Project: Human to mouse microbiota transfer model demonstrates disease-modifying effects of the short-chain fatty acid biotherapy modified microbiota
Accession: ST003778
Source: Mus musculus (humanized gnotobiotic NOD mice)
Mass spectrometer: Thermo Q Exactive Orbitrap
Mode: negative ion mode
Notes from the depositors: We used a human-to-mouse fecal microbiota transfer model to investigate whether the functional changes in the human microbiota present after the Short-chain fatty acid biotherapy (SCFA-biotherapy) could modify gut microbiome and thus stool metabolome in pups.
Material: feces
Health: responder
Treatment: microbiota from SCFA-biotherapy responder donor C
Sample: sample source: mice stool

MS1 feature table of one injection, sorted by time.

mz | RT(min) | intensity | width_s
317.1332 | 4.57 | 1.5e6 | 8
464.3120 | 4.59 | 2.6e6 | 8
460.2837 | 4.59 | 2.2e6 | 27
619.4211 | 4.59 | 2.2e6 | 9
519.3230 | 4.59 | 2.1e6 | 12
619.2966 | 4.59 | 2.1e6 | 14
199.1339 | 4.59 | 2.0e6 | 21
283.2060 | 4.59 | 1.5e6 | 5
490.3605 | 4.60 | 2.7e6 | 28
375.2745 | 4.60 | 1.3e6 | 5
512.3327 | 4.62 | 2.5e6 | 36
129.0555 | 4.62 | 2.3e6 | 9
242.0902 | 4.62 | 2.0e6 | 23
513.3328 | 4.63 | 1.9e6 | 5
229.1552 | 4.65 | 2.6e6 | 7
295.1304 | 4.65 | 2.4e6 | 7
325.2017 | 4.65 | 1.9e6 | 8
450.2972 | 4.65 | 1.9e6 | 5
367.2117 | 4.66 | 2.1e6 | 21
377.1968 | 4.66 | 1.9e6 | 10
636.5271 | 4.66 | 1.7e6 | 5
583.2912 | 4.66 | 1.6e6 | 15
601.2863 | 4.68 | 2.7e6 | 7
300.1402 | 4.68 | 2.7e6 | 5
373.1684 | 4.68 | 2.7e6 | 30
389.1924 | 4.68 | 2.5e6 | 11
528.2630 | 4.68 | 2.5e6 | 14
241.1145 | 4.68 | 2.5e6 | 4
387.2378 | 4.68 | 2.3e6 | 12
128.0351 | 4.68 | 2.3e6 | 8
654.2994 | 4.68 | 2.2e6 | 11
304.1172 | 4.68 | 2.2e6 | 11
269.1758 | 4.68 | 2.2e6 | 9
287.6117 | 4.68 | 2.2e6 | 8
267.1603 | 4.68 | 2.0e6 | 6
275.1316 | 4.68 | 2.0e6 | 6
255.1600 | 4.68 | 2.0e6 | 11
330.2030 | 4.68 | 1.9e6 | 11
317.1963 | 4.68 | 1.9e6 | 5
271.1298 | 4.68 | 1.8e6 | 7
185.1180 | 4.68 | 1.6e6 | 5
423.1777 | 4.68 | 1.6e6 | 5
315.1815 | 4.68 | 1.4e6 | 4
199.0883 | 4.68 | 1.4e6 | 6
322.6183 | 4.68 | 1.3e6 | 12
309.1454 | 4.68 | 1.0e6 | 5
192.1079 | 4.68 | 9.0e5 | 4
423.2746 | 4.69 | 2.7e6 | 11
547.2764 | 4.69 | 2.6e6 | 5
383.2071 | 4.69 | 2.6e6 | 8
203.0833 | 4.69 | 2.2e6 | 5
233.1017 | 4.69 | 1.8e6 | 7
219.6017 | 4.69 | 1.7e6 | 8
357.1910 | 4.69 | 1.6e6 | 7
391.2081 | 4.69 | 1.4e6 | 8
486.2232 | 4.69 | 1.4e6 | 9
339.1791 | 4.71 | 2.0e6 | 14
324.6345 | 4.71 | 1.7e6 | 8
201.1130 | 4.71 | 1.5e6 | 6
371.2434 | 4.71 | 1.3e6 | 7
179.0911 | 4.74 | 9.0e5 | 5
314.2417 | 4.74 | 8.5e5 | 5
225.1606 | 4.75 | 1.6e6 | 20
475.3709 | 4.75 | 1.4e6 | 18
466.3059 | 4.75 | 1.3e6 | 11
487.3073 | 4.75 | 1.1e6 | 17
330.2360 | 4.75 | 1.0e6 | 6
197.1545 | 4.75 | 1.0e6 | 7
265.2169 | 4.75 | 6.9e5 | 5
510.2524 | 4.77 | 1.1e6 | 19
297.0404 | 4.77 | 9.3e5 | 15
275.2014 | 4.77 | 6.8e5 | 10
524.2988 | 4.78 | 1.6e6 | 12
279.2586 | 4.78 | 1.4e6 | 8
395.1642 | 4.78 | 1.2e6 | 9
310.2832 | 4.78 | 1.1e6 | 9
433.3315 | 4.78 | 1.0e6 | 15
235.1703 | 4.78 | 9.1e5 | 14
123.9018 | 4.78 | 8.8e5 | 14
221.0275 | 4.78 | 8.0e5 | 6
100.9854 | 4.80 | 1.7e6 | 14
331.2655 | 4.80 | 9.9e5 | 5
584.3553 | 4.81 | 1.5e6 | 10
512.8354 | 4.81 | 1.1e6 | 14
496.2695 | 4.81 | 1.0e6 | 14
165.0554 | 4.81 | 9.2e5 | 17
112.9854 | 4.81 | 9.1e5 | 14
441.1932 | 4.81 | 8.8e5 | 13
484.3167 | 4.81 | 7.3e5 | 9
490.2185 | 4.81 | 6.9e5 | 10
245.1387 | 4.81 | 6.4e5 | 5
580.3246 | 4.83 | 1.4e6 | 16
457.3345 | 4.83 | 1.0e6 | 8
354.2726 | 4.83 | 9.7e5 | 7
449.3266 | 4.83 | 9.6e5 | 13
463.3034 | 4.84 | 1.6e6 | 19
277.2013 | 4.84 | 6.6e5 | 8
536.2638 | 4.86 | 1.5e6 | 13
450.2968 | 4.86 | 1.1e6 | 16
245.0480 | 4.86 | 7.4e5 | 6
